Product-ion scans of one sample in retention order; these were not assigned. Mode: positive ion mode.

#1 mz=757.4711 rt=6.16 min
133.087 8
757.470 999

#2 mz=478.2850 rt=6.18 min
89.061 144
102.069 30
133.087 156
147.082 119
173.097 29
177.114 52
191.107 66
199.094 25
261.132 36
305.158 64
349.185 61
393.210 73
437.236 87
451.230 55
465.249 26
475.273 63
475.776 54
478.282 999

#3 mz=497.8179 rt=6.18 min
87.046 131
89.061 722
102.069 135
124.082 130
133.087 999
144.078 139
147.081 540
173.097 149
177.113 389
191.108 300
259.207 142
305.158 266
349.184 323
393.210 301
437.236 423
451.230 144
481.262 415
495.257 317

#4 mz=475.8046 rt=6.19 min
87.045 135
89.061 759
102.069 125
124.082 152
133.087 999
147.082 658
173.097 154
177.113 319
191.107 379
259.207 117
261.131 145
305.157 227
349.184 320
393.210 350
407.204 125
437.236 376
451.232 219
465.247 120

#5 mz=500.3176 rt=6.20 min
87.046 131
89.061 803
102.069 227
124.082 128
133.087 999
147.082 628
173.097 173
177.113 409
191.108 246
305.159 223
349.184 254
393.210 303
437.235 453
451.230 203
481.262 459
495.257 295
497.286 324
497.788 226

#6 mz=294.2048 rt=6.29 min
112.038 375
128.004 33
223.136 45
224.141 32
259.156 26
266.178 110
267.188 48
276.192 41
277.166 37
282.172 24
284.191 110
285.195 35
294.204 999

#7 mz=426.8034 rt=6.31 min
90.056 519
223.138 81
241.149 145
259.159 166
266.181 602
267.183 66
272.224 124
284.190 856
285.194 145
302.200 669
303.205 149
310.169 743
311.171 122
320.210 108
328.180 999
329.181 159
346.190 225
399.216 84

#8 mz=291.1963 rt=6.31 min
112.037 188
128.004 114
146.012 125
164.023 112
217.055 123
223.138 319
235.062 89
241.148 438
254.209 123
259.158 597
261.174 165
264.167 142
266.181 999
267.184 220
277.171 91
282.176 102
284.191 848
285.195 193

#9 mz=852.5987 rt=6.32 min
133.087 30
272.222 29
310.170 120
311.127 180
316.187 866
328.180 205
346.191 53
399.217 96
537.395 64
581.383 999
582.387 341
583.389 61
599.394 49
752.515 114
753.517 55
757.470 925
758.474 366
759.476 72

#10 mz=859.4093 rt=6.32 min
316.187 999
317.190 158
318.192 20
758.475 26
859.409 208

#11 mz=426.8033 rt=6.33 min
90.056 513
223.137 154
241.147 160
243.166 79
259.159 216
266.180 518
272.222 115
284.191 827
285.193 125
302.200 663
303.204 98
310.170 616
311.172 91
320.213 143
328.180 999
329.184 208
346.191 330
399.213 85

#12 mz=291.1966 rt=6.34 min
95.085 108
97.993 89
112.038 136
142.990 228
164.024 146
223.140 237
225.156 103
235.064 78
241.150 325
254.214 75
259.161 503
261.177 125
266.180 743
267.183 103
282.174 171
284.189 999
285.194 165
288.177 79

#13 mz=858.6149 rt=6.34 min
316.187 999
317.190 168
757.469 23
758.474 69
759.477 20

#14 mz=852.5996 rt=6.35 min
310.169 83
311.128 289
312.131 33
316.187 951
328.181 192
329.183 33
346.191 47
399.218 69
537.398 53
581.384 750
582.387 270
583.390 54
599.393 36
752.514 99
753.518 55
757.470 999
758.475 396
759.476 65

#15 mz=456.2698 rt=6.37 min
121.068 99
189.045 52
207.055 51
233.068 53
282.278 94
302.210 47
313.274 999
314.278 157
316.185 91
409.250 55
412.237 95
453.259 65
456.265 186

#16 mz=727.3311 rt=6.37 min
121.065 6
133.088 16
214.158 6
233.191 8
277.220 12
313.275 47
314.274 11
316.186 9
454.295 10
607.385 9
609.389 10
625.398 10
626.397 11
627.396 14
628.395 5
724.427 9
725.398 11
727.330 999

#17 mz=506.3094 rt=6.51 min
119.089 42
195.005 162
197.083 31
311.132 31
313.277 90
456.267 86
456.775 63
457.270 33
503.343 30
506.310 999

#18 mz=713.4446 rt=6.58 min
713.445 999

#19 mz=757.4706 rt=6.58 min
133.087 6
409.236 6
757.471 999

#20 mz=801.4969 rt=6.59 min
133.087 7
798.547 8
801.497 999

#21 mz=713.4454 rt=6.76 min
133.087 6
713.445 999

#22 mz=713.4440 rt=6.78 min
713.444 999

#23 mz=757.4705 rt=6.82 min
755.440 9
757.470 999

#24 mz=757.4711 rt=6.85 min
135.119 6
163.149 7
191.179 5
277.217 7
323.276 8
359.298 27
360.298 40
755.451 13
757.471 999

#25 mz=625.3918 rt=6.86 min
331.955 24
393.973 37
413.979 24
415.973 23
455.990 26
475.992 34
477.991 51
540.007 133
541.008 26
558.017 43
622.028 999
623.031 275
625.392 658

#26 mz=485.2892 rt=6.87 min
89.061 141
119.050 41
121.067 185
133.088 86
135.079 47
165.092 135
177.112 88
233.190 133
247.207 76
277.213 75
313.266 44
359.201 118
407.203 67
421.268 91
451.221 55
482.274 80
483.277 43
485.289 999

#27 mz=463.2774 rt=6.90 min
89.059 75
133.085 59
149.098 105
155.073 59
211.149 53
246.070 96
287.152 56
397.241 156
398.238 86
415.256 247
416.248 59
421.265 144
433.262 323
451.273 266
452.277 81
460.782 100
461.293 59
463.283 999

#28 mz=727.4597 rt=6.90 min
133.086 5
725.442 46
727.459 999

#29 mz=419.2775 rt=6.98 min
161.134 9
171.063 10
199.097 9
293.138 19
416.751 10
419.277 999

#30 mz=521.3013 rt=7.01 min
87.045 90
89.062 14
121.067 20
155.070 10
233.193 23
277.227 13
303.140 14
341.307 17
344.219 29
407.207 18
417.207 16
451.230 19
465.257 11
495.269 12
518.300 20
518.799 10
519.304 15
521.302 999

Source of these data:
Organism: Homo sapiens
Instrument: maXis
Preparation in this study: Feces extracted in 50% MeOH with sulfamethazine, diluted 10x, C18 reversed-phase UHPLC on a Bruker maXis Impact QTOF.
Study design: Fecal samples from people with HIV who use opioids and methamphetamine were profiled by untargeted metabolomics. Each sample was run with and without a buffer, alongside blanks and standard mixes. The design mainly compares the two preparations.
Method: C18 RP-UHPLC, Bruker maXis Impact
Extract: 50% methanol
Material: feces
Treatment: with buffer
Clinical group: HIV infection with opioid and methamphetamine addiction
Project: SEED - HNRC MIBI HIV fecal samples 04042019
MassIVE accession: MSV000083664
